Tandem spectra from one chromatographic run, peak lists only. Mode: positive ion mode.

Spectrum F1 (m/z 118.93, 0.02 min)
mz,intensity
57.85,142
58.81,125
71.84,999
72.85,76

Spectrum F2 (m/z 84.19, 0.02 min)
mz,intensity
55.88,331
56.94,511
62.72,134
71.73,999
72.38,853
72.99,173
74.83,903
75.41,236
80.96,926
83.90,549

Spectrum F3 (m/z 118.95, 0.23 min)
mz,intensity
57.86,189
58.78,194
71.84,999
72.96,67
99.98,45

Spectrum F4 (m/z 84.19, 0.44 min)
mz,intensity
54.88,253
55.94,178
56.96,327
62.86,244
71.72,999
72.36,480
74.83,384
75.46,128
80.81,719
83.87,380

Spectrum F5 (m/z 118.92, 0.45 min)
mz,intensity
57.86,173
58.87,144
71.85,999
72.79,77
99.98,62

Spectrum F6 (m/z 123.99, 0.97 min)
mz,intensity
56.92,85
66.83,86
80.88,533
81.86,130
94.96,332
104.83,121
105.89,263
106.82,999
111.37,154
112.09,144

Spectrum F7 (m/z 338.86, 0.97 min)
mz,intensity
198.13,60
212.13,65
226.11,71
240.14,75
254.25,63
268.24,61
303.25,488
304.28,139
321.25,999
322.24,246

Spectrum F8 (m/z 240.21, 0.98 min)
mz,intensity
100.02,77
128.04,75
142.06,165
149.12,86
164.91,69
205.27,974
206.21,153
222.38,126
223.11,999
224.32,130

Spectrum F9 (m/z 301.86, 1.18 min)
mz,intensity
197.27,56
232.82,356
241.06,95
244.98,999
246.03,191
254.90,184
260.03,83
282.77,111
283.30,66
284.10,261

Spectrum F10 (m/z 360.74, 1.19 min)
mz,intensity
214.03,859
244.95,531
247.90,654
285.97,380
291.99,955
292.82,677
300.60,999
314.91,633
342.13,450
351.92,376

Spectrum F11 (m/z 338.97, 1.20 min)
mz,intensity
198.22,54
226.10,73
240.12,67
254.25,68
268.19,57
282.28,54
303.26,504
304.28,141
321.23,999
322.24,233

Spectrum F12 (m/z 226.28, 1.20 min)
mz,intensity
95.06,54
112.08,109
127.91,49
136.74,68
141.87,83
156.08,75
170.14,92
191.02,479
208.57,41
209.24,999

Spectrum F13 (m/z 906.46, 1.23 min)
mz,intensity
836.86,345
837.90,691
845.71,300
858.97,714
860.62,336
863.21,507
872.42,768
882.01,473
887.25,999
888.14,722

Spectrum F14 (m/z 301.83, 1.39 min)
mz,intensity
170.82,139
232.97,217
241.14,133
244.96,999
246.08,138
255.08,102
282.98,143
283.75,152
285.21,84
291.09,58

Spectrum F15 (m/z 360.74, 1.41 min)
mz,intensity
214.08,288
245.01,280
270.96,298
291.77,250
292.67,231
300.67,999
324.93,319
342.82,287
343.34,249
350.81,283

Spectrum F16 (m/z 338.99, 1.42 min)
mz,intensity
198.08,60
212.18,51
226.14,62
240.16,58
254.20,68
268.22,66
303.24,487
304.31,139
321.28,999
322.25,238

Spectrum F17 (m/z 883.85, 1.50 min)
mz,intensity
814.77,321
836.86,539
849.66,497
850.54,428
851.36,335
863.99,297
864.58,999
865.42,414
865.99,281
866.87,429

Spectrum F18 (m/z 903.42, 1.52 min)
mz,intensity
765.82,579
833.69,642
834.24,258
834.87,472
835.62,376
855.75,462
856.37,426
879.43,300
883.90,423
884.89,999

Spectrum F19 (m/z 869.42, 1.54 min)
mz,intensity
799.91,441
800.87,413
822.63,378
823.85,175
833.80,175
835.27,175
846.51,284
850.34,999
851.23,158
852.23,232

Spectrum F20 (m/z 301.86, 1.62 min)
mz,intensity
232.77,511
233.98,164
244.95,999
246.20,191
256.88,120
272.93,235
274.12,147
283.12,212
284.10,178
289.95,126

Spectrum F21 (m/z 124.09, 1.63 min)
mz,intensity
56.94,144
80.83,516
81.75,116
82.81,91
94.89,418
95.90,91
104.95,86
105.81,356
106.89,999
111.98,128

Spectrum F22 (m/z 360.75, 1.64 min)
mz,intensity
214.05,719
241.03,483
244.93,614
270.91,614
291.80,999
300.39,418
300.96,769
324.95,862
341.96,673
342.82,948

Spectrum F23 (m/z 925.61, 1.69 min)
mz,intensity
787.71,919
855.84,785
856.62,686
875.42,439
877.82,617
878.63,679
889.89,687
902.53,560
905.76,521
907.10,999

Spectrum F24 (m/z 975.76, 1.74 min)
mz,intensity
838.06,508
838.85,455
905.80,686
906.55,999
927.90,740
928.96,642
941.71,406
952.53,334
956.76,650
957.68,601

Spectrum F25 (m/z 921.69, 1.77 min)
mz,intensity
783.86,726
784.70,529
851.87,828
852.91,707
853.80,451
874.41,999
886.12,800
899.37,479
902.05,526
902.81,629

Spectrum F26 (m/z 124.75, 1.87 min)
mz,intensity
68.96,133
80.86,203
81.96,129
82.85,263
95.86,148
96.85,244
105.85,208
106.89,999
112.77,432
121.77,180

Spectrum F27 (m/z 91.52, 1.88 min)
mz,intensity
55.01,145
61.07,188
62.86,34
71.82,100
72.99,999
78.91,215
80.46,145
87.90,73

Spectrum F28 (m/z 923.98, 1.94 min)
mz,intensity
786.43,746
854.52,999
855.39,344
873.95,256
876.80,554
877.80,287
886.28,206
901.76,326
904.48,321
905.37,351

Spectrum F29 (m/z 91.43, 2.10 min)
mz,intensity
50.09,24
60.91,29
61.89,173
71.85,290
72.84,721
78.96,999
80.21,839
87.91,514

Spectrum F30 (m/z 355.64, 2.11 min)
mz,intensity
164.86,294
267.01,484
284.93,624
286.97,360
308.95,338
319.31,161
326.94,135
336.37,349
337.11,999
338.18,340

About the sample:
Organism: Streptomyces coelicolor
Instrument: LTQ FT
Preparation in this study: nanoDESI-MS directly from colonies on agar; polar and non-polar extraction solvents; LTQ FT instrument.
Study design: Streptomyces coelicolor colonies on agar were analysed by nanoDESI-MS to test the effect of an actinobacterial signaling metabolite (HYM) compared with untreated controls. Colonies were sampled over several days in polar and non-polar modes.
Sample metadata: treatment: untreated control; strain: M145; material: colony on agar
Title: Streptomyces coelicolor vs. bacterial signaling molecules
